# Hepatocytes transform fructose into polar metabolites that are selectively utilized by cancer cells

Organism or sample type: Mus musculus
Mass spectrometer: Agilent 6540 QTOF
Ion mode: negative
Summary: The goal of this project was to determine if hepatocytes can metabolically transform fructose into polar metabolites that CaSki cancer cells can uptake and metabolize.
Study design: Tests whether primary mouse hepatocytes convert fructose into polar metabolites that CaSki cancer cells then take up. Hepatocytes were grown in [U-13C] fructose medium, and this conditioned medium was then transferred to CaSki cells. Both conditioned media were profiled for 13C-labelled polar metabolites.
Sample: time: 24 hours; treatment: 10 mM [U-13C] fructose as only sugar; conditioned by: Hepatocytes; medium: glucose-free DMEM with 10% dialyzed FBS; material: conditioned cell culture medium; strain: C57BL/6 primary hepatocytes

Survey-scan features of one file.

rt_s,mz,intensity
495,89.103,1.7e3
495,147.039,1.2e3
495,278.070,1.0e3
495,62.054,1.0e3
495,148.056,7.7e2
495,340.991,7.3e2
495,390.149,7.1e2
495,338.965,5.9e2
496,195.050,1.3e3
496,323.082,9.3e2
496,110.046,8.5e2
497,246.069,1.6e3
497,117.039,1.5e3
497,230.989,1.5e3
497,277.054,8.5e2
497,166.961,8.1e2
497,111.005,7.4e2
498,133.028,1.3e3
498,141.001,1.0e3
498,135.952,8.2e2
498,95.060,7.7e2
498,257.948,6.3e2
499,286.087,1.4e3
499,207.061,5.9e2
499,168.999,5.8e2
500,182.989,1.4e3
500,205.067,1.2e3
500,288.054,1.1e3
500,355.186,9.6e2
500,342.148,8.7e2
500,127.899,7.2e2
500,352.176,7.2e2
501,162.064,9.8e2
501,158.988,8.7e2
501,311.170,7.5e2
501,290.990,6.8e2
503,170.999,9.5e2
503,212.836,7.7e2
503,144.041,7.3e2
503,150.095,7.0e2
503,134.045,6.9e2
504,149.001,7.1e2
505,474.252,7.7e2
506,325.093,1.1e3
507,494.977,9.3e2
507,350.872,6.7e2
507,367.267,5.8e2
507,196.946,5.8e2
508,147.033,1.4e3
508,166.963,9.4e2
508,187.082,8.4e2
508,189.075,8.1e2
508,212.914,7.4e2
508,594.966,6.5e2
509,139.003,1.0e3
509,105.938,9.2e2
509,144.032,7.6e2
509,239.994,6.4e2
511,311.128,1.6e3
511,158.044,1.0e3
511,237.127,1.0e3
511,124.098,9.7e2
511,212.840,7.5e2
511,180.993,7.4e2
511,161.952,6.0e2
512,162.952,9.1e2
512,95.063,8.0e2
512,200.067,7.5e2
513,438.973,9.5e2
513,198.064,9.1e2
513,171.068,8.1e2
514,126.007,1.5e3
515,182.991,1.2e3
515,272.985,7.9e2
516,294.185,1.0e3
516,474.245,7.8e2
516,314.124,7.0e2
516,229.076,6.0e2
516,390.995,5.8e2
517,133.018,1.7e3
517,440.984,6.7e2
518,476.252,1.2e3
518,256.242,9.7e2
518,111.003,6.9e2
518,330.912,5.7e2
519,342.141,6.3e2
520,294.183,1.2e3
521,388.971,1.2e3
521,349.163,1.2e3
521,153.060,7.2e2
521,212.836,6.7e2
521,265.149,6.5e2
521,477.257,6.4e2
521,393.141,5.8e2
522,163.053,1.2e3
522,284.035,1.2e3
522,132.036,1.0e3
522,264.050,9.7e2
522,387.120,9.3e2
522,471.107,6.9e2
522,161.949,6.2e2
522,352.169,5.8e2
523,278.068,2.1e3
523,222.051,2.0e3
523,280.070,1.7e3
523,469.117,1.5e3
523,288.979,1.4e3
523,390.132,1.3e3
523,277.049,1.3e3
523,287.051,1.2e3
523,384.104,1.2e3
523,208.065,8.8e2
523,206.048,7.9e2
523,420.202,7.6e2
523,468.115,7.5e2
523,107.937,6.5e2
523,350.155,6.1e2
523,471.121,6.0e2
524,288.055,2.0e3
524,546.179,1.9e3
524,185.191,1.6e3
524,285.042,1.4e3
524,215.156,1.4e3
524,152.056,1.2e3
524,107.038,1.2e3
524,173.046,1.2e3
524,189.077,1.1e3
524,280.992,1.1e3
524,388.127,9.5e2
524,417.194,9.5e2
524,567.204,9.2e2
524,463.103,8.6e2
524,385.117,8.5e2
524,290.990,7.4e2
524,364.022,7.4e2
524,240.999,6.1e2
525,565.231,2.0e3
525,364.140,1.7e3
525,121.043,1.6e3
525,325.186,1.5e3
525,147.037,1.5e3
525,117.039,1.5e3
525,144.037,1.5e3
525,139.009,1.4e3
525,360.131,1.4e3
525,566.202,1.1e3
525,145.043,1.1e3
525,466.110,1.0e3
525,391.140,1.0e3
525,187.079,8.7e2
525,323.084,7.9e2
525,392.980,7.9e2
526,278.065,2.1e3
526,165.054,1.9e3
526,361.128,1.3e3
526,207.059,1.1e3
526,338.971,1.0e3
526,104.001,9.8e2
526,258.993,9.4e2
526,110.047,9.2e2
526,377.008,9.1e2
526,148.055,8.4e2
526,390.987,5.7e2
527,267.065,1.8e3
527,361.013,1.7e3
527,282.044,1.6e3
527,73.020,1.5e3
527,182.993,1.2e3
527,342.148,1.0e3
527,158.987,8.9e2
527,207.063,8.1e2
527,58.030,7.8e2
527,57.033,7.3e2
527,110.044,7.0e2
528,134.045,1.2e3
528,314.136,1.0e3
528,135.041,9.2e2
528,237.130,8.3e2
528,169.102,7.5e2
528,127.899,6.5e2
529,163.049,1.2e3
529,237.127,1.0e3
529,438.968,9.6e2
529,197.045,9.2e2
529,187.075,7.6e2
529,258.997,7.1e2
529,238.115,6.8e2
529,80.976,6.5e2
530,209.993,9.0e2
530,180.842,7.7e2
530,129.022,7.1e2
531,339.146,1.9e3
531,438.974,1.1e3
531,338.913,1.1e3
531,390.993,6.1e2
531,210.992,5.8e2
532,338.978,7.6e2
532,194.032,7.3e2
532,395.985,5.9e2
533,214.839,9.0e2
533,149.005,7.0e2
533,426.842,6.9e2
533,128.001,6.1e2
534,126.056,1.6e3
534,178.844,1.2e3
534,294.182,1.1e3
534,182.933,1.0e3
534,177.046,8.2e2
534,162.953,6.9e2
534,132.867,6.6e2
534,150.097,6.5e2
534,258.991,5.7e2
535,189.038,1.2e3
535,338.909,8.9e2
535,189.079,8.6e2
535,594.970,7.9e2
535,488.969,7.6e2
535,269.060,7.1e2
535,172.904,6.3e2
535,290.997,6.1e2
535,340.992,6.0e2
536,61.016,2.1e3
536,117.018,1.5e3
536,280.990,1.1e3
536,197.041,8.5e2
536,219.978,6.8e2
536,132.032,5.9e2
537,196.941,9.8e2
538,175.987,1.3e3
538,152.004,1.1e3
538,257.941,7.7e2
538,210.985,7.1e2
538,310.136,6.9e2
538,176.044,5.8e2
539,328.032,1.0e3
539,166.964,8.8e2
539,174.015,5.8e2
540,147.035,1.8e3
540,64.952,1.0e3
540,212.837,8.6e2
541,321.110,1.7e3
541,331.119,7.0e2
541,272.985,6.4e2
541,435.809,5.8e2
542,139.000,1.2e3
543,203.066,7.8e2
543,208.935,7.0e2
543,417.844,6.1e2
543,561.886,6.0e2
543,178.995,5.7e2
544,163.053,9.9e2
544,244.060,6.9e2
544,212.915,6.9e2
544,190.041,5.9e2
545,217.064,1.6e3
545,112.989,1.0e3
545,158.993,9.0e2
545,135.944,6.8e2
546,230.992,1.4e3
546,239.138,8.6e2
546,286.083,5.9e2
547,98.968,1.0e3
547,101.070,6.1e2
547,135.033,5.7e2
548,175.056,1.5e3
548,331.140,7.6e2
548,256.241,7.3e2
548,330.910,7.2e2
549,306.081,1.3e3
549,329.129,7.7e2
550,210.981,7.9e2
550,326.116,7.1e2
550,290.990,7.1e2
550,57.034,6.3e2
551,95.063,7.9e2
551,488.963,7.6e2
551,174.900,6.5e2
552,165.034,1.1e3
552,240.999,9.8e2
552,438.974,8.9e2
552,102.057,7.2e2
552,340.989,6.1e2
553,315.085,1.1e3
554,320.017,1.7e3
554,168.032,1.4e3
554,209.040,8.1e2
554,270.990,7.1e2
554,284.270,6.3e2
555,288.978,1.9e3
555,151.063,1.3e3
555,151.990,1.0e3
555,184.007,7.7e2
555,210.987,7.3e2
555,290.996,6.9e2
555,426.841,6.4e2
556,301.120,9.5e2
556,228.033,9.3e2
556,297.030,8.7e2
556,356.166,5.9e2
557,189.055,1.6e3
557,229.050,1.3e3
557,190.065,1.3e3
557,294.181,1.0e3
557,175.960,6.7e2
557,299.967,6.5e2
558,167.050,1.4e3
558,280.988,1.3e3
558,89.022,1.3e3
558,388.972,1.2e3
558,325.181,8.9e2
558,127.051,8.5e2
558,244.056,6.0e2
559,300.134,1.5e3
559,325.128,1.3e3
559,155.065,1.3e3
559,313.119,1.0e3
559,241.060,9.0e2
559,98.965,9.0e2
559,122.985,6.3e2
559,169.098,6.1e2
559,257.946,6.1e2
560,331.148,1.3e3
560,300.136,1.2e3
560,208.060,9.5e2
560,174.903,6.2e2
560,311.168,6.0e2
560,272.992,5.8e2
561,319.029,2.0e3
561,131.045,1.1e3
561,343.013,8.4e2
561,313.115,8.1e2
561,488.969,7.8e2
562,175.061,1.5e3
562,231.944,1.0e3
562,117.016,8.2e2
562,221.062,7.8e2
562,329.132,6.8e2
563,248.076,9.9e2
563,240.997,8.4e2
564,165.034,1.3e3
564,217.063,1.3e3
564,325.186,8.8e2
564,120.994,7.6e2
564,331.141,7.3e2
564,262.958,7.2e2
565,438.970,1.2e3
565,208.939,8.1e2
565,544.967,6.5e2
566,210.981,9.3e2
566,256.240,8.1e2
566,234.925,6.2e2
567,174.036,1.0e3
567,350.922,9.5e2
567,294.183,9.4e2
567,243.069,7.6e2
567,204.054,6.4e2
568,178.844,1.3e3
568,140.987,1.2e3
568,179.057,1.1e3
568,117.019,9.4e2
568,257.941,7.1e2
568,390.986,6.6e2
569,272.984,6.3e2
570,214.833,8.7e2
570,185.077,8.5e2
570,290.993,6.0e2
570,356.172,5.7e2
571,123.991,7.0e2
571,182.933,6.4e2
571,130.090,6.1e2
572,239.142,7.3e2
572,201.043,6.8e2
572,200.950,5.8e2
573,252.939,9.4e2
573,488.967,7.5e2
573,544.973,6.1e2
573,284.273,5.8e2
574,132.871,6.3e2
575,297.043,1.5e3
575,215.042,8.2e2
575,111.002,7.4e2
576,95.063,8.4e2
576,131.033,7.1e2
577,235.957,2.0e3
577,196.940,1.4e3
577,173.045,1.1e3
577,373.093,5.9e2
577,395.979,5.7e2
578,177.043,1.6e3
578,98.967,1.3e3
578,130.024,1.1e3
578,237.127,7.9e2
578,461.897,6.9e2
578,182.060,6.2e2
578,150.100,5.8e2
579,149.041,1.2e3
579,165.033,1.1e3
579,490.976,8.7e2
579,370.088,6.8e2
579,241.003,6.8e2
